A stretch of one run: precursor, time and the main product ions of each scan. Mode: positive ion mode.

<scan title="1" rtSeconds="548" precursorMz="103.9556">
<masses>58.0657 60.0813 62.9295</masses>
<heights>13 11 100</heights>
</scan>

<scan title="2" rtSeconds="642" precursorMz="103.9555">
<masses>50.4745 50.5292 58.6608 62.9295 72.9736 74.2889 100.4027</masses>
<heights>5 5 5 100 6 6 6</heights>
</scan>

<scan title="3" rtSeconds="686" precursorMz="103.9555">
<masses>62.9295</masses>
<heights>100</heights>
</scan>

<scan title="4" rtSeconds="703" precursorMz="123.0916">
<masses>55.9042 72.0118 82.0650 83.0604 123.0916</masses>
<heights>2 2 3 4 100</heights>
</scan>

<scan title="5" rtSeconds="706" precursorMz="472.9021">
<masses>64.9778 90.9770 137.9105 200.9521 231.2421 298.1371 298.6952</masses>
<heights>100 8 6 88 6 7 6</heights>
</scan>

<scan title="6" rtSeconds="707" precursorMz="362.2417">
<masses>90.9767 158.9642 226.9510 265.0410 362.2427</masses>
<heights>95 59 15 5 100</heights>
</scan>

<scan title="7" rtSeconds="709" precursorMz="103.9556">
<masses>60.0812 62.9295</masses>
<heights>20 100</heights>
</scan>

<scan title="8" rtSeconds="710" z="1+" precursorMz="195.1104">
<masses>58.0658 59.0691 70.9202 108.0056 110.0938 135.0440 136.0474 136.0876 177.1102 195.1075</masses>
<heights>7 2 2 16 20 14 25 3 3 100</heights>
</scan>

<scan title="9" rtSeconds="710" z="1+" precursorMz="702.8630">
<masses>90.9766 158.9642 226.9516 362.9252</masses>
<heights>54 58 100 15</heights>
</scan>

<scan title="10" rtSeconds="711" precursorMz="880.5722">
<masses>64.9777 91.8697 101.9237 114.9471 148.0040 155.8941 158.9637 200.9522 289.1404 336.9272 486.2689 504.2740 595.7078</masses>
<heights>18 10 5 5 100 6 7 46 6 15 29 16 7</heights>
</scan>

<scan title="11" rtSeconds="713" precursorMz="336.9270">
<masses>64.9778 200.9527</masses>
<heights>100 13</heights>
</scan>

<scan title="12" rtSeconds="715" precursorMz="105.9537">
<masses>60.9869 64.9276 78.9972 97.0076 99.0033</masses>
<heights>6 79 13 100 9</heights>
</scan>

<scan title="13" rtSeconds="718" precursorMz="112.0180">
<masses>70.9421 71.9405 88.0043 88.9524 89.0020 97.0095 98.0072 106.9629</masses>
<heights>91 7 12 51 100 5 48 12</heights>
</scan>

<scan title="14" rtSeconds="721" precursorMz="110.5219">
<masses>72.9374 77.9989 87.0041 88.0042 90.9476 96.0093 97.0095</masses>
<heights>7 18 100 14 5 5 4</heights>
</scan>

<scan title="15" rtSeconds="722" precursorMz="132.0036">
<masses>62.9295 72.9374 88.0043 89.0020 90.9033 90.9477 97.0093 98.0073 99.0033 108.9583 113.9637 115.9641 121.9662 122.0192</masses>
<heights>52 100 44 19 54 58 27 11 53 15 62 8 42 100</heights>
</scan>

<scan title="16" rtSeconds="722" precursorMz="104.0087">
<masses>60.9869 62.9295 78.9972 97.0076 99.0032</masses>
<heights>6 35 16 100 8</heights>
</scan>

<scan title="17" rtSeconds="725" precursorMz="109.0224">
<masses>67.9352 68.9430 72.9374 77.9989 85.9456 86.0065 87.0041 90.9478</masses>
<heights>100 5 7 5 5 28 40 5</heights>
</scan>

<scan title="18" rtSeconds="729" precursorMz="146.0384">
<masses>55.9349 62.9295 64.9277 97.0076 105.9541 118.0652 118.9673 121.9661 122.0193 122.9709 123.0229 123.9644 124.0149 142.0254</masses>
<heights>8 10 11 14 6 6 19 24 100 17 75 67 48 9</heights>
</scan>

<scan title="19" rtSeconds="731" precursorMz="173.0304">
<masses>90.9033 97.0077 99.0032 122.0193 131.9301 131.9744 132.0035 149.9403 150.0142</masses>
<heights>6 4 12 71 4 4 13 19 100</heights>
</scan>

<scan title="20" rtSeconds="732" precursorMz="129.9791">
<masses>70.9421 77.9989 84.0809 86.0063 87.0041 88.9525 96.0093 97.0076 107.9504 111.9685 113.9637 120.0238 125.9610</masses>
<heights>9 10 5 4 100 16 11 32 4 5 27 8 8</heights>
</scan>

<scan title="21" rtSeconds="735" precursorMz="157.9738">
<masses>78.9972 97.0077 106.9919 125.0026 134.9725</masses>
<heights>9 44 41 100 5</heights>
</scan>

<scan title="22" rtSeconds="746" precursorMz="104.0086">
<masses>58.0656 60.9869 62.9294 78.9972 97.0077 99.0032</masses>
<heights>11 5 6 16 100 7</heights>
</scan>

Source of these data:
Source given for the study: environmental samples
Acquired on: Q Exactive
Preparation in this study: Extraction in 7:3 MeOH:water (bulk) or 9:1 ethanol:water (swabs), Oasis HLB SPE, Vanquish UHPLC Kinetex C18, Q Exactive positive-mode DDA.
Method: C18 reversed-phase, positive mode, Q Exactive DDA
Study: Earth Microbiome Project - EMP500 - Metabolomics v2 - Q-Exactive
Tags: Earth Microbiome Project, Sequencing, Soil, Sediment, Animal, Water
